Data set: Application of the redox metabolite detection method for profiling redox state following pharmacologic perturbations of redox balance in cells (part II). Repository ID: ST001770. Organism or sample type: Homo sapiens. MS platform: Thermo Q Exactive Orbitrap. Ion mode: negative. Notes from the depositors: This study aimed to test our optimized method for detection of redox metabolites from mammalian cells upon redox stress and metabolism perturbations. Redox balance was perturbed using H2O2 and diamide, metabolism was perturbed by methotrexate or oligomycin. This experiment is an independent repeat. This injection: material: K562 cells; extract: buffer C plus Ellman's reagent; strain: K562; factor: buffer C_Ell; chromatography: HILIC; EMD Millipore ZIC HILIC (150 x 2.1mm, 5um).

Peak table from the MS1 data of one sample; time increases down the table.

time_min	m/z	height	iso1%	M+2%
12.56	110.025	1.1e5	-	-
12.56	163.062	9.7e4	-	-
12.56	250.145	8.0e4	-	-
12.56	247.010	7.6e4	-	-
12.56	122.025	6.9e4	-	-
12.56	314.906	6.0e4	-	-
12.60	458.903	7.5e5	-	-
12.60	244.998	2.0e5	-	-
12.60	84.009	1.4e5	-	-
12.60	212.003	9.5e4	-	-
12.64	115.076	4.9e5	-	-
12.64	422.088	4.7e5	21	-
12.64	286.920	1.8e5	-	-
12.64	461.904	9.7e4	-	-
12.64	288.918	9.0e4	-	-
12.64	335.017	6.7e4	-	-
12.64	221.082	6.6e4	-	-
12.64	396.961	6.4e4	-	-
12.67	197.972	5.6e5	-	-
12.67	399.011	1.7e5	-	-
12.67	459.906	1.4e5	-	-
12.67	223.028	1.1e5	-	-
12.67	239.060	1.1e5	-	-
12.67	323.029	8.0e4	-	-
12.69	411.997	1.2e5	-	-
12.71	136.994	4.9e5	-	-
12.71	197.970	4.3e5	-	-
12.71	460.901	4.3e5	-	-
12.71	93.035	1.6e5	-	-
12.71	310.979	1.3e5	-	-
12.71	418.951	1.1e5	-	-
12.71	339.201	1.1e5	-	-
12.71	364.992	8.2e4	-	-
12.71	371.067	7.8e4	-	-
12.73	458.949	1.5e5	3	-
12.75	317.946	7.3e5	-	-
12.75	135.986	4.9e5	-	-
12.75	108.992	4.2e5	-	-
12.75	125.002	4.2e5	-	-
12.75	125.995	3.0e5	-	-
12.75	259.961	2.9e5	-	-
12.75	129.092	2.4e5	-	-
12.75	168.984	2.2e5	-	-
12.75	538.922	1.6e5	8	-
12.75	171.103	1.4e5	-	-
12.75	437.906	1.3e5	-	-
12.75	294.994	1.0e5	-	-
12.75	395.925	9.8e4	-	-
12.75	434.928	8.0e4	-	-
12.78	418.963	1.0e6	21	13
12.78	219.969	1.0e6	-	-
12.78	107.991	7.6e5	-	-
12.78	108.000	5.8e5	-	-
12.78	198.004	3.9e5	-	-
12.78	138.986	3.1e5	-	-
12.78	440.945	2.3e5	-	-
12.78	216.929	2.0e5	-	-
12.78	339.928	1.7e5	-	-
12.78	226.018	1.6e5	-	-
12.78	75.009	1.6e5	-	-
12.78	639.942	1.1e5	16	10
12.78	430.008	8.9e4	-	-
12.82	91.022	9.6e5	-	-
12.82	143.108	8.1e5	-	-
12.82	169.992	6.7e5	-	-
12.82	98.490	4.5e5	-	-
12.82	154.997	3.7e5	-	-
12.82	80.965	3.2e5	-	-
12.82	200.994	2.7e5	-	-
12.82	167.989	2.7e5	-	-
12.82	156.001	2.0e5	-	-
12.82	212.003	1.5e5	-	-
12.82	176.936	1.2e5	-	-
12.82	74.991	1.1e5	-	-
12.82	237.966	1.0e5	-	-
12.82	235.171	9.7e4	-	-
12.82	259.022	8.1e4	-	-
12.82	261.150	7.8e4	-	-
12.82	256.237	7.6e4	-	-
12.82	318.949	6.8e4	-	-
12.85	197.957	3.1e5	-	-
12.85	153.990	2.4e5	-	-
12.85	193.024	1.4e5	-	-
12.85	235.943	1.4e5	-	-
12.85	253.944	1.4e5	-	-
12.85	415.923	1.0e5	-	-
12.85	220.972	9.2e4	-	-
12.85	480.930	8.6e4	-	-
12.85	257.966	8.3e4	-	-
12.85	516.927	8.0e4	-	-
12.85	317.937	7.1e4	-	-
12.85	333.911	7.0e4	-	-
12.89	223.029	7.8e4	-	-
12.89	308.058	7.7e4	-	-
12.89	257.982	6.5e4	-	-
12.89	645.017	6.3e4	-	-
12.89	220.147	6.3e4	-	-
12.89	484.966	6.3e4	-	-
12.89	390.116	6.3e4	-	-
12.89	111.020	6.2e4	-	-
12.89	294.994	6.0e4	-	-
12.93	171.139	4.1e5	-	-
12.93	337.042	2.2e5	19	-
12.93	76.970	1.5e5	-	-
12.93	388.945	1.1e5	-	-
12.93	392.048	1.0e5	-	-
12.93	288.918	1.0e5	-	-
12.93	235.171	9.7e4	-	-
12.93	163.062	8.2e4	-	-
12.93	325.934	8.0e4	-	-
12.93	122.025	7.4e4	-	-
12.93	220.900	6.4e4	-	-
12.93	396.961	6.1e4	-	-
12.96	171.103	1.1e5	-	-
12.96	182.010	9.8e4	-	-
12.96	251.962	7.5e4	-	-
12.96	118.999	7.1e4	-	-
12.96	293.937	7.1e4	-	-
12.96	281.970	6.7e4	-	-
12.96	314.906	6.7e4	-	-
13.00	116.983	7.0e5	-	-
13.00	402.996	1.9e5	12	-
13.00	169.014	7.9e4	-	-
13.02	601.011	3.8e5	21	-
13.02	698.991	1.2e5	-	-
13.04	94.981	9.9e5	-	-
13.04	172.025	5.5e5	-	-
13.04	622.995	1.3e5	23	-
13.04	152.036	6.5e4	-	-
13.04	720.971	6.2e4	-	-
13.07	121.030	7.6e5	-	-
13.07	125.024	3.7e5	-	-
13.07	113.025	1.1e5	-	-
13.07	289.010	8.7e4	-	-
13.07	98.025	8.6e4	-	-
13.07	503.982	8.4e4	-	-
13.07	141.020	6.9e4	-	-
13.07	168.991	6.8e4	-	-
13.07	124.017	6.0e4	-	-
13.11	442.018	1.8e5	13	-
13.11	545.951	1.2e5	26	-
13.11	194.947	9.7e4	-	-
13.11	641.933	7.1e4	-	-
13.13	543.951	6.0e5	-	-
13.13	565.934	9.6e4	-	-
13.13	641.943	6.4e4	-	-
13.14	135.045	6.8e4	-	-
13.14	97.030	6.7e4	-	-
13.18	115.077	4.5e5	-	-
13.18	361.042	4.2e5	10	3
13.18	453.067	3.9e5	15	-
13.18	271.473	2.4e5	29	-
13.18	544.954	1.7e5	-	-
13.18	559.932	1.5e5	-	-
13.18	240.054	1.0e5	-	-
13.18	386.034	1.0e5	-	-
13.22	226.030	1.8e5	19	-
13.22	475.050	7.0e4	-	-
13.25	89.024	4.9e5	-	-
13.29	91.022	8.4e5	-	-
13.29	90.971	2.5e5	-	-
13.29	349.042	9.0e4	-	-
13.29	220.900	6.9e4	-	-
13.33	189.004	8.3e5	7	-
13.33	115.077	4.1e5	-	-
13.33	158.944	1.4e5	-	-
13.33	118.952	1.3e5	-	-
13.33	260.893	8.1e4	-	-
13.33	222.915	8.0e4	-	-
13.33	174.947	7.1e4	-	-
13.33	198.918	6.0e4	-	-
13.36	122.968	1.6e5	-	-
13.36	224.916	1.4e5	-	-
13.36	188.940	1.4e5	-	-
13.36	156.943	1.2e5	-	-
13.36	192.920	7.7e4	-	-
13.36	136.962	6.0e4	-	-
13.40	367.053	9.6e4	17	-
13.40	297.883	6.4e4	-	-
13.47	347.026	3.9e5	-	-
13.47	153.067	1.9e5	-	-
13.47	228.932	6.9e4	-	-
13.51	121.030	9.2e5	8	-
13.55	89.025	4.5e5	5	-
13.55	133.014	2.1e5	-	-
13.55	265.057	2.1e5	9	-
13.55	115.004	1.7e5	-	-
13.55	136.965	1.4e5	-	-
13.55	295.886	9.3e4	-	-
13.55	199.008	9.3e4	-	-
13.55	219.067	7.3e4	-	-
13.55	385.017	6.1e4	-	-
13.56	313.186	1.3e5	14	-
13.58	187.966	1.3e5	-	-
13.58	185.091	1.0e5	-	-
13.58	287.039	8.5e4	-	-
13.62	121.030	9.0e5	-	-
13.62	91.022	8.4e5	-	-
13.62	229.959	1.6e5	-	-
13.65	94.981	1.0e6	-	-
13.65	240.052	6.8e5	9	-
13.65	216.052	2.9e5	-	-
13.65	440.023	2.6e5	14	-
13.65	159.528	2.6e5	-	-
13.65	663.117	1.6e5	23	-
13.65	168.082	1.2e5	-	-
13.65	146.046	9.8e4	-	-
13.65	483.986	8.8e4	-	-
13.65	337.042	7.5e4	-	-
13.65	685.101	6.8e4	26	-
13.65	128.527	6.6e4	-	-
13.65	172.062	6.0e4	-	-
13.67	462.005	1.7e5	12	-
13.67	386.009	9.0e4	18	-
13.69	364.027	2.8e5	-	-
13.69	110.025	1.6e5	-	-
13.69	358.010	8.1e4	23	-
13.69	320.082	7.8e4	-	-
13.69	320.079	6.5e4	-	-
13.69	95.980	6.1e4	-	-
13.80	94.981	9.9e5	-	-
13.80	94.993	1.4e5	-	-
13.84	121.030	9.0e5	-	-
13.87	231.948	6.3e4	-	-
13.91	96.970	7.9e5	-	-
13.91	264.952	1.4e5	-	-
13.91	301.051	9.4e4	-	-
13.93	315.046	1.3e5	-	-
13.95	94.981	1.0e6	-	-
13.95	128.035	1.0e6	-	-
13.95	235.079	2.5e5	9	-
13.95	516.967	1.3e5	10	-
13.95	112.988	6.5e4	-	-
13.97	279.069	5.9e4	-	-
13.98	156.078	5.0e5	-	-
13.98	293.064	4.2e5	7	-
13.98	489.158	1.1e5	-	-
13.98	83.014	6.1e4	-	-
14.02	391.181	2.4e5	-	-
14.02	251.094	1.1e5	-	-
14.04	467.176	1.3e5	-	-
14.05	89.024	4.3e5	-	-
14.05	271.081	3.4e5	-	-
14.05	445.194	3.3e5	-	-
14.05	229.062	2.1e5	-	-
14.05	99.009	2.0e5	-	-
14.05	385.163	1.4e5	-	-
14.05	188.020	1.3e5	-	-
14.05	663.273	7.7e4	19	-
14.07	641.291	1.4e5	24	-
14.09	147.030	6.3e5	8	-
14.09	237.125	4.3e5	12	-
14.09	145.014	2.4e5	-	-
14.09	173.112	1.8e5	-	-
14.09	135.971	1.6e5	-	-
14.09	129.056	8.0e4	-	-
14.13	348.221	3.2e5	7	-
14.13	127.999	1.4e5	-	-
14.13	190.036	8.7e4	-	-
14.13	913.519	5.9e4	-	-
14.15	619.308	5.4e5	-	-
14.16	156.078	9.4e5	8	-
14.16	174.102	6.5e5	-	-
14.16	176.028	3.2e5	21	-
14.16	891.539	1.3e5	45	-
14.16	294.135	8.0e4	-	-
14.16	967.536	7.1e4	-	-
14.16	195.051	6.4e4	-	-
14.18	384.193	9.3e4	-	-
14.20	717.426	3.3e5	32	8
14.20	173.097	3.0e5	-	-
14.20	235.122	2.4e5	-	-
14.20	543.313	2.3e5	26	-
14.20	169.099	2.2e5	-	-
14.20	114.056	1.6e5	-	-
14.20	559.276	1.4e5	-	-
14.20	620.311	1.3e5	-	-
14.20	869.557	1.2e5	-	-
14.20	739.407	1.1e5	-	-
14.20	173.094	1.0e5	-	-
14.20	557.306	1.0e5	-	-
14.20	815.403	9.1e4	-	-
14.20	531.336	6.5e4	-	-
14.20	989.516	6.4e4	-	-
14.22	293.176	2.8e5	18	-
14.23	565.294	3.7e5	20	4
14.23	183.113	3.1e5	-	-
14.23	755.374	8.0e4	-	-
14.23	385.174	6.5e4	-	-
14.23	761.391	6.2e4	-	-
14.25	433.175	6.9e4	-	-
14.27	154.062	1.8e5	-	-
14.27	170.997	1.1e5	-	-
14.27	133.087	6.8e4	-	-
14.31	173.113	1.8e5	-	-
14.31	155.108	6.1e4	-	-
14.33	407.145	7.1e4	9	-
14.34	73.030	6.3e5	-	-
14.34	178.060	3.1e5	-	-
14.34	213.085	1.1e5	-	-
14.38	421.227	8.7e4	25	-
14.38	556.975	6.1e4	-	-
14.45	235.079	2.6e5	-	-
14.45	301.051	1.3e5	-	-
14.45	279.069	7.3e4	-	-
14.49	315.046	1.4e5	-	-
14.52	115.077	4.0e5	-	-
14.52	295.034	8.3e4	-	-
14.52	360.478	6.6e4	-	-
14.52	253.077	6.2e4	-	-
14.56	121.030	7.3e5	-	-
14.56	213.982	5.5e5	-	-
14.56	172.958	1.2e5	-	-
14.56	161.046	9.1e4	-	-
14.56	124.040	8.8e4	-	-
14.56	100.041	6.2e4	-	-
14.56	143.035	6.1e4	-	-
14.60	143.108	6.8e5	-	-
14.60	371.463	6.9e4	-	-
14.60	337.028	6.3e4	-	-
14.67	187.120	1.4e5	-	-
14.74	116.929	9.5e4	-	-
14.78	94.981	9.4e5	-	-
14.78	194.906	6.5e4	-	-
14.82	128.035	9.2e5	-	-
14.85	158.944	1.3e5	-	-
14.85	152.927	7.5e4	-	-
14.89	91.022	7.5e5	-	-
14.89	115.077	3.9e5	-	-
14.89	89.024	3.6e5	-	-
14.89	239.060	7.2e4	-	-
14.93	143.108	6.5e5	-	-
14.96	112.937	7.4e4	-	-
15.00	91.022	7.7e5	-	-
15.00	216.929	8.9e4	-	-
15.04	89.025	3.7e5	-	-
15.11	115.076	3.8e5	-	-
15.18	96.970	6.0e5	-	-
15.18	192.920	1.0e5	-	-
15.22	117.019	1.9e5	-	-
15.22	182.964	9.6e4	-	-
15.25	129.019	3.8e5	-	-
15.25	118.952	9.8e4	-	-
15.29	115.076	3.7e5	-	-
15.29	112.988	6.8e4	-	-
15.33	128.035	1.1e6	-	-
15.33	96.970	6.1e5	-	-
15.33	87.045	1.8e5	-	-
15.36	91.022	7.7e5	-	-
15.36	73.030	5.6e5	-	-
15.36	90.971	2.6e5	-	-
15.36	78.959	1.4e5	-	-
15.51	143.108	6.1e5	-	-
15.51	213.982	5.3e5	-	-
15.51	115.077	3.7e5	-	-
15.51	111.009	1.6e5	-	-
15.55	74.994	8.6e4	-	-
15.58	121.030	5.8e5	-	-
15.58	432.943	7.6e4	22	-
15.62	128.035	1.0e6	-	-
15.66	115.077	3.7e5	-	-
15.69	73.030	5.9e5	5	-
15.69	89.025	3.4e5	5	-
15.73	94.981	8.5e5	-	-
15.77	176.942	8.0e4	-	-
15.82	444.948	2.4e5	-	-
15.87	121.030	6.6e5	-	-
15.87	245.954	1.1e5	-	-
15.91	90.971	2.6e5	-	-
16.02	91.022	7.7e5	-	-
16.02	96.970	5.1e5	-	-
16.02	89.024	3.6e5	6	-
16.06	94.981	8.8e5	-	-
16.06	121.030	5.5e5	-	-
16.06	141.002	8.1e4	-	-
16.09	147.030	2.3e5	-	-
16.13	214.000	1.3e5	-	-
16.17	258.892	6.4e4	-	-
16.20	115.077	3.5e5	-	-
16.28	94.981	8.9e5	-	-
16.28	363.978	8.7e4	-	-
16.31	121.030	5.5e5	-	-
16.31	166.055	3.7e5	-	-
16.31	94.993	2.2e5	-	-
16.35	128.035	9.9e5	-	-
16.35	143.108	6.4e5	-	-
16.35	89.024	3.3e5	-	-
16.42	73.030	5.7e5	-	-
16.42	156.943	2.4e5	-	-
16.46	91.022	7.6e5	-	-
16.46	96.970	4.8e5	-	-
16.68	96.970	4.1e5	-	-
16.68	89.024	3.3e5	-	-
16.75	128.035	8.9e5	-	-
16.75	121.030	5.5e5	-	-
16.75	73.030	5.3e5	-	-
16.75	115.076	3.5e5	-	-
16.75	254.919	1.1e5	-	-
16.79	90.971	2.6e5	-	-
16.82	94.981	8.6e5	-	-
